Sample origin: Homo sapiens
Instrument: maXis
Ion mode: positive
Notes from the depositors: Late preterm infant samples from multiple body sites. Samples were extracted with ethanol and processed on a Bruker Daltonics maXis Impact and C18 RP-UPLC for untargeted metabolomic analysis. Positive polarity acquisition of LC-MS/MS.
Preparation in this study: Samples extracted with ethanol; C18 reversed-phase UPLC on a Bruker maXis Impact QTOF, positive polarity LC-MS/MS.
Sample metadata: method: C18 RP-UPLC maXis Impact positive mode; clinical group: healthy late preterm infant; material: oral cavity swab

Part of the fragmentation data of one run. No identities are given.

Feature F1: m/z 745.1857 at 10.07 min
117.0898:3 157.1049:7 175.1333:5 313.1969:4 337.1050:10 342.2258:4 389.2494:4 409.2704:6 409.7680:4 438.2857:5 447.2941:4 467.3124:8 496.3348:8 525.3526:7 554.8797:4 563.3843:5 583.3969:5 583.9000:4 621.4126:6 679.4726:4 737.5100:5 745.1853:100

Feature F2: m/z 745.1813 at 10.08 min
117.0911:8 175.1363:4 337.1048:8 342.2219:4 380.2471:5 389.2531:4 409.2750:4 438.2887:8 447.2856:4 467.3128:13 467.8086:4 487.3292:4 496.3458:4 505.3310:4 525.3600:4 525.8531:7 554.3801:8 554.8789:3 563.3798:3 679.4685:5 737.5083:4 745.1849:100

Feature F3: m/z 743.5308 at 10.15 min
115.0742:37 117.0906:38 175.1328:67 186.1257:52 273.1880:37 337.1103:31 380.2458:73 389.2504:63 409.2734:88 409.7758:39 438.2893:70 438.7899:44 447.2914:100 448.3015:32 467.3103:62 496.8319:47 505.3436:41 525.3560:62 554.8759:49 621.4194:35 679.4615:49 737.5204:43

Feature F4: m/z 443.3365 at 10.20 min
177.0302:3 179.0680:4 315.0924:3 389.1678:5 443.3350:100

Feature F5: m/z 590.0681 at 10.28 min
117.0913:2 155.0771:2 157.1242:2 174.0715:6 203.0888:3 204.0931:2 232.1162:3 233.1134:2 249.0625:2 261.1333:2 262.1319:2 307.1117:3 366.1450:2 389.2544:2 423.1962:2 447.2948:3 481.2314:2 505.3382:4 563.3749:4 590.0698:100

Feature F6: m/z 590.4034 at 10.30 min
174.0717:7 307.1092:2 337.1078:3 389.2462:5 447.2924:3 505.3340:4 563.3715:3 590.4042:100

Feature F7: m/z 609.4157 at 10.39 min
389.2495:5 409.2711:4 438.2907:4 447.2970:5 506.3439:5 563.3700:4 609.4175:100

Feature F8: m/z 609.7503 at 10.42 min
117.0906:2 175.0705:3 203.0941:3 204.0910:3 232.1106:3 247.0463:2 249.0582:2 262.1377:2 307.0991:2 365.1489:2 389.2481:4 438.2802:3 447.2888:5 467.8151:2 496.3203:2 505.3337:3 563.3967:2 609.7518:100

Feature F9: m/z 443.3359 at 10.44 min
179.0683:5 315.1020:9 333.1129:6 389.1703:8 441.3209:5 443.3353:100

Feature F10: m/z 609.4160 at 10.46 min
115.0766:2 117.0910:2 157.1037:2 174.0723:4 175.1355:2 203.0923:3 204.0911:2 232.1142:2 247.0488:2 249.0616:2 261.1349:3 313.1997:1 380.2445:3 389.2565:3 409.2699:2 438.2852:2 447.2946:4 448.2985:1 467.3129:2 505.3339:4 563.3790:4 609.4182:100

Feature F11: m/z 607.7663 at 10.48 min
99.0844:39 117.0898:70 155.0805:36 174.0709:84 203.0934:86 232.1162:61 249.0660:52 262.1287:49 313.2025:39 331.2096:57 380.2447:65 389.2480:68 409.2708:75 409.7742:52 438.2900:39 438.7900:49 447.2892:100 467.3159:50 496.3304:74 505.3354:91 525.3386:41 563.3724:56

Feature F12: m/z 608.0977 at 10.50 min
115.0761:30 117.0930:27 157.1197:23 174.0715:46 175.1339:50 203.0922:40 204.0933:25 215.1449:22 232.1147:36 249.0599:27 251.0564:24 371.2401:29 389.2545:77 409.2675:48 423.1828:24 438.2965:49 438.7922:24 447.2936:100 496.8349:30 505.3398:47 563.3775:41 564.3807:26

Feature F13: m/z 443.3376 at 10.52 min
179.0691:6 259.0322:4 315.0863:5 389.1687:5 441.3114:4 443.3356:100

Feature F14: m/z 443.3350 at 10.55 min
179.0662:5 315.0942:5 333.1071:4 389.1701:8 441.3216:4 443.3355:100

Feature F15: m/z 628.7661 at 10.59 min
115.0769:6 117.0919:4 286.8891:5 313.2065:4 389.2465:4 409.2697:4 409.7809:4 438.2819:4 447.2984:5 505.3373:7 545.3729:5 626.0381:4 628.7646:100

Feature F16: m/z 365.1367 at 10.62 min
243.1004:9 365.1361:100

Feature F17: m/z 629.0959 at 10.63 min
117.0927:5 175.1310:2 186.1217:2 203.0908:3 233.1164:2 233.1759:2 262.1339:2 313.1948:4 328.6811:3 329.1989:2 371.2432:2 380.2498:4 389.2531:7 409.2665:6 447.2935:8 467.3137:3 467.8127:6 496.3317:3 505.3370:6 563.3781:5 621.4177:6 629.0986:100

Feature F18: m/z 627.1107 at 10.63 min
117.0919:3 175.1313:4 313.1977:3 389.2531:5 393.9691:3 438.2932:5 438.7957:2 445.2846:3 447.2929:6 478.0002:3 479.9938:3 496.3335:3 505.3318:3 540.0126:3 542.0179:9 560.0206:4 563.3761:3 621.4196:3 622.0278:3 623.0331:9 624.0360:100 625.0430:13

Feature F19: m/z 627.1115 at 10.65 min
115.0760:3 174.0735:3 232.1140:3 261.1339:4 351.2252:3 389.2491:5 409.2701:6 438.2897:4 447.2914:8 477.9954:3 496.3388:5 505.3357:4 540.0117:3 541.0088:3 542.0121:7 560.0187:5 563.3780:4 621.4188:8 622.0312:3 623.0373:6 624.0367:100 625.0405:12

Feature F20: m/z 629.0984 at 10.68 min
117.0912:4 174.0727:2 175.1345:2 203.0897:2 233.1129:2 249.0631:3 261.1383:2 313.1977:3 380.2490:2 389.2541:6 409.2709:2 429.2870:2 438.2840:2 438.7897:2 447.2950:6 448.2999:2 467.3104:2 496.8274:2 505.3386:5 563.3805:5 621.4194:6 629.0991:100

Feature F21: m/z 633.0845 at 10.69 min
174.0714:17 203.0905:7 204.0934:6 209.0337:5 247.0489:7 249.0618:16 251.0635:5 268.8745:9 286.8816:8 307.1064:6 365.1391:5 389.2465:5 423.1863:6 539.2731:8 563.3760:6 597.3150:7 621.4143:8 629.1052:23 629.4313:82 629.7667:100 630.1026:47 630.4327:13

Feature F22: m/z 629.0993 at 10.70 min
117.0913:3 174.0704:2 175.1339:2 186.1255:2 233.1759:2 249.0625:2 313.1995:3 331.2111:2 371.2405:2 380.2494:3 389.2527:7 409.2680:6 438.2915:4 438.7932:2 447.2912:4 467.3075:3 496.3358:3 505.3371:4 563.3764:4 621.4227:5 622.4264:2 629.0986:100

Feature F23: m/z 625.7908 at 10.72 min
393.9694:3 413.9780:2 415.9720:2 455.9876:3 475.9937:3 477.9912:6 478.9927:2 540.0085:11 541.0091:9 558.0175:4 559.0215:3 622.0305:61 623.0338:100 624.0373:17

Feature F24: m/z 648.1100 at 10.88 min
117.0915:6 155.0773:3 186.1227:4 313.1994:4 331.2108:4 337.1039:55 338.1087:9 342.2227:3 371.2453:4 380.2522:5 389.2518:6 409.2718:8 409.7701:3 438.2896:5 438.7903:4 447.2911:7 467.3065:4 505.3366:8 561.3621:4 563.3770:7 621.4159:7 648.1127:100

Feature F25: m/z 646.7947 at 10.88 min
117.0915:19 157.1259:12 175.1341:12 232.1157:9 313.2000:11 331.2105:18 337.1051:100 338.1090:10 351.2250:12 380.2480:19 389.2507:14 409.2650:16 438.2874:27 438.7912:13 447.2916:23 467.3081:15 467.8095:9 505.3374:21 506.3374:13 525.3527:11 563.3790:20 621.4216:11

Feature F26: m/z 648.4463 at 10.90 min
115.0737:3 117.0920:4 175.1326:3 313.1965:2 331.2088:3 337.1045:33 338.1078:5 351.2267:3 371.2401:2 389.2506:6 409.2652:4 409.7697:2 438.2918:5 447.2942:7 467.3063:3 496.3308:4 505.3374:5 525.3523:2 563.3753:4 621.4194:3 622.4267:2 648.4459:100

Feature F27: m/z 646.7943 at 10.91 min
115.0767:8 117.0924:17 157.1026:13 186.1239:10 233.1747:10 313.2047:10 337.1047:100 380.2443:11 389.2542:16 409.2693:23 409.7708:10 438.2867:27 447.2926:27 448.2940:11 467.3154:16 467.8096:13 496.3309:18 505.3361:21 525.8536:8 563.3787:26 621.4250:17 622.4203:8

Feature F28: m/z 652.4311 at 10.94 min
99.0788:3 174.0717:5 203.0954:4 204.0924:3 209.0280:4 232.1136:4 249.0625:4 307.0974:4 337.1059:100 338.1081:17 339.1212:3 447.2977:3 481.2271:3 505.3336:3 648.4451:7 648.7292:3 648.7834:53 648.9941:3 649.1158:49 649.4484:26 649.7916:8 650.1174:3

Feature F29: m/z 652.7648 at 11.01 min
155.0792:2 174.0706:5 175.0706:4 209.0335:2 232.1118:3 247.0516:3 249.0596:4 251.0607:2 262.1335:3 337.1061:100 338.1083:14 339.1089:6 389.2523:3 447.2956:3 481.2319:3 505.3378:3 563.3766:2 621.4152:3 648.7913:5 649.1146:23 649.4464:13 649.7833:6

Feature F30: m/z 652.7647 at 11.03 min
99.0815:3 209.0328:2 231.0548:2 232.1133:2 233.1129:3 247.0432:2 290.1524:3 307.1051:3 310.1022:2 337.1058:100 338.1106:21 339.1119:3 621.4230:4 648.7762:3 649.1179:11 649.4489:13 649.7892:6 650.1226:2

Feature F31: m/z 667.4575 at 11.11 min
99.0805:5 115.0749:3 117.0899:8 157.1221:3 174.0704:4 186.1245:3 234.1746:4 371.2442:4 380.2447:9 389.2521:7 409.2674:6 409.7726:3 438.2917:8 447.2879:6 467.8136:4 496.3330:5 505.3368:7 525.3521:4 563.3765:6 621.4159:7 622.4229:4 667.4589:100

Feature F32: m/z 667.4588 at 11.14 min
117.0920:3 157.1052:3 175.1327:3 186.1246:3 233.1741:4 313.1936:3 331.2083:3 380.2463:6 389.2510:7 409.2704:5 438.2874:3 438.7839:3 447.2922:8 448.2947:3 467.3103:6 467.8064:4 496.3222:3 496.8332:3 505.3369:5 563.3744:9 621.4175:6 667.4570:100

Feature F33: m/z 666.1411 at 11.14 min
115.0757:39 117.0917:56 175.1301:54 186.1240:40 233.1742:50 244.1649:35 313.1974:45 342.2166:26 380.2485:39 389.2568:65 409.2706:72 438.2876:68 445.2826:33 447.2902:100 448.2935:27 467.3127:99 496.3307:64 505.3369:71 525.3543:66 563.3712:51 621.4196:94 663.4683:38

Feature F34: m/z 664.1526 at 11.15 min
99.0801:29 117.0902:29 175.1326:41 186.1249:48 313.2027:41 331.2074:44 380.2476:39 380.7516:36 389.2524:82 409.2675:77 409.7684:43 438.2915:100 438.7880:29 447.2970:66 467.3090:61 467.8145:36 496.3312:47 496.8374:42 505.3324:42 525.3557:30 563.3824:75 621.4209:75

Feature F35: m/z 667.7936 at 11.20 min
117.0908:4 157.1205:3 186.1266:3 313.1997:3 371.2443:3 380.2508:4 389.2554:6 409.2710:5 409.7674:2 438.2881:4 438.7891:2 447.2935:6 448.2958:3 467.3118:6 496.3340:4 496.8392:3 505.3331:5 525.3519:4 563.3806:5 621.4221:5 622.4265:3 667.7935:100

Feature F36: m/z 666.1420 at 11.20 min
117.0913:70 157.1025:30 175.1334:57 186.1254:44 215.1449:31 233.1747:33 244.1659:31 313.1989:48 380.2426:38 389.2518:77 409.2686:73 438.2897:86 447.2941:100 467.3112:73 467.8148:31 496.3325:35 505.3322:83 506.3411:38 525.8553:37 554.3723:29 563.3824:64 621.4211:68

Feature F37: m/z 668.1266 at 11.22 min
117.0929:6 157.1024:5 175.1326:4 186.1242:5 313.1979:5 371.2427:5 380.2471:5 389.2521:11 409.2671:10 409.7683:4 438.2867:11 447.2933:12 467.3121:9 467.8091:4 496.3335:5 505.3372:10 525.3552:5 563.3820:7 564.3832:4 621.4188:8 622.4214:4 668.1284:100

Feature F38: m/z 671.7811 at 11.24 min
155.0746:3 203.0918:5 232.1134:6 249.0598:5 261.1348:4 290.1566:4 305.0896:4 307.1109:5 365.1458:5 447.2910:6 505.3361:4 539.2783:4 564.3864:3 621.4213:7 667.4691:5 667.7950:15 668.1277:100 668.2780:4 668.4617:84 668.7966:45 669.1318:16 669.4788:4

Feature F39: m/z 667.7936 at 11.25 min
117.0904:3 175.1324:2 186.1236:3 313.2015:3 331.2095:3 371.2423:3 380.2448:5 389.2515:6 409.2702:4 409.7697:4 438.2903:8 438.7914:3 447.2921:6 467.3100:6 496.3283:4 505.3354:5 554.3763:2 563.3768:6 564.3802:2 621.4185:6 622.4244:2 667.7928:100

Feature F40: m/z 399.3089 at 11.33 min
115.9638:10 116.9705:6 117.9596:5 126.9687:2 133.9727:8 149.9857:2 163.0774:2 248.0706:3 264.1074:5 324.6506:2 325.1457:2 352.6823:5 373.9589:3 397.2959:5 399.3094:100

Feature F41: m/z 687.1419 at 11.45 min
117.0910:5 175.1325:4 313.2011:3 351.2243:3 380.2421:4 389.2531:4 409.2678:4 438.2892:6 438.7831:3 447.2928:7 448.2955:3 467.3141:6 467.8056:3 496.3292:5 496.8372:3 505.3366:5 525.3541:4 563.3751:5 621.4255:6 679.4590:5 680.4705:3 687.1393:100

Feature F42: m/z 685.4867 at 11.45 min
117.0911:46 157.1229:29 175.1336:51 186.1246:29 233.1739:28 313.2006:29 351.2226:31 380.2448:38 389.2495:58 409.2720:36 438.2861:49 447.2946:100 467.3117:66 467.8135:27 496.3328:83 496.8316:39 505.3323:40 525.8559:49 563.3755:41 621.4207:79 679.4585:77 680.4622:39

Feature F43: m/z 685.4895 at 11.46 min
115.0747:35 117.0903:80 157.1041:36 175.1321:49 233.1759:35 351.2255:44 380.2447:36 389.2517:62 409.2698:59 409.7725:43 438.2888:67 438.7941:37 447.2947:75 467.3104:59 496.3295:43 496.8310:37 505.3349:100 525.3559:34 563.3774:58 621.4179:85 679.4648:88 680.4692:45

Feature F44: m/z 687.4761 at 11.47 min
117.0913:5 175.1344:5 186.1237:5 313.2006:5 351.2247:6 380.2462:9 380.7490:5 389.2546:10 409.2681:13 409.7695:5 438.2881:13 438.7884:6 447.2935:12 467.3095:9 496.3357:8 505.3326:8 525.3541:7 554.3799:6 563.3792:6 621.4179:8 679.4647:9 687.4730:100

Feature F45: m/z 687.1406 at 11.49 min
117.0911:7 157.1033:3 175.1322:4 186.1226:3 371.2371:3 380.2473:3 389.2524:6 409.2686:7 438.2908:6 438.7906:3 447.2927:9 467.3092:6 467.8138:3 496.3271:5 496.8294:3 505.3359:6 525.3533:5 563.3773:6 621.4257:7 679.4634:8 680.4694:3 687.1404:100

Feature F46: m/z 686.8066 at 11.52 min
117.0906:6 175.1331:3 186.1242:4 233.1735:3 313.1978:4 351.2250:3 380.2479:8 389.2481:7 409.2690:5 409.7673:5 438.2924:8 447.2928:8 467.3123:6 467.8089:4 496.3333:7 496.8334:4 505.3371:6 525.3573:3 563.3753:6 621.4177:5 679.4612:8 686.8060:100

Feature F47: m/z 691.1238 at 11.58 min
174.0731:3 209.0351:4 249.0617:3 261.1357:3 305.0863:5 423.1932:3 481.2414:3 505.3338:3 563.3809:5 597.3112:4 679.4504:4 687.1419:13 687.4728:98 687.7333:4 687.8073:100 688.1400:56 688.4736:14 688.8018:8

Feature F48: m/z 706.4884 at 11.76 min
117.0899:5 157.1027:3 313.1986:2 365.1373:52 366.1411:10 380.2447:6 380.7484:2 389.2524:4 409.2688:7 409.7692:3 438.2908:8 447.2957:9 467.3138:7 467.8088:3 496.3333:5 505.3376:5 525.3508:3 563.3764:3 621.4171:6 679.4620:7 680.4603:4 706.4875:100

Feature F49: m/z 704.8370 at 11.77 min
117.0911:12 175.1333:10 351.2281:9 365.1360:100 366.1375:19 389.2504:13 409.2697:13 438.2927:11 438.7934:6 447.2933:11 467.3098:16 467.8189:7 496.3343:10 496.8367:7 505.3412:10 525.3539:8 554.3696:9 563.3782:19 621.4182:6 622.4297:6 679.4597:12 680.4722:6

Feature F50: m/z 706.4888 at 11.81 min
186.1245:3 342.2212:4 351.2278:4 365.1364:35 366.1403:9 371.2501:3 380.2475:3 389.2508:5 409.2651:8 409.7668:5 438.2872:6 438.7943:4 447.2913:6 467.3088:5 467.8147:4 505.3352:6 525.8538:5 554.3747:3 563.3779:4 621.4177:4 679.4575:5 706.4868:100

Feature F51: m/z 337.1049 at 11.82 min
335.1826:14 337.1043:100

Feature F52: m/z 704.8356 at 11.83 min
117.0910:27 175.1331:16 186.1240:16 351.2292:12 365.1350:100 366.1378:21 380.2445:18 389.2512:20 409.2660:28 438.2864:41 438.7880:14 447.2956:24 467.3092:28 467.8136:16 496.3314:25 496.8272:14 505.3324:18 525.3493:18 554.3743:12 563.3788:20 621.4215:18 679.4670:22

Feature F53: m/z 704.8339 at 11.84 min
117.0913:21 157.1205:14 175.1308:13 233.1744:13 351.2260:14 365.1353:100 380.2454:17 389.2503:23 409.2670:24 409.7666:12 438.2876:23 438.7908:14 447.2939:32 467.3082:24 467.8101:13 496.3342:19 505.3352:23 525.3500:12 554.3722:13 563.3767:21 621.4186:17 679.4580:22

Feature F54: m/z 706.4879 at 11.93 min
117.0897:4 175.1319:3 313.2006:2 365.1357:22 366.1416:5 380.2474:5 389.2509:3 409.2679:5 438.2817:4 438.7885:2 447.2943:4 467.3066:6 467.8144:3 496.3341:4 505.3361:3 525.3511:3 525.8508:2 554.3729:3 563.3790:4 621.4200:4 679.4604:5 706.4871:100
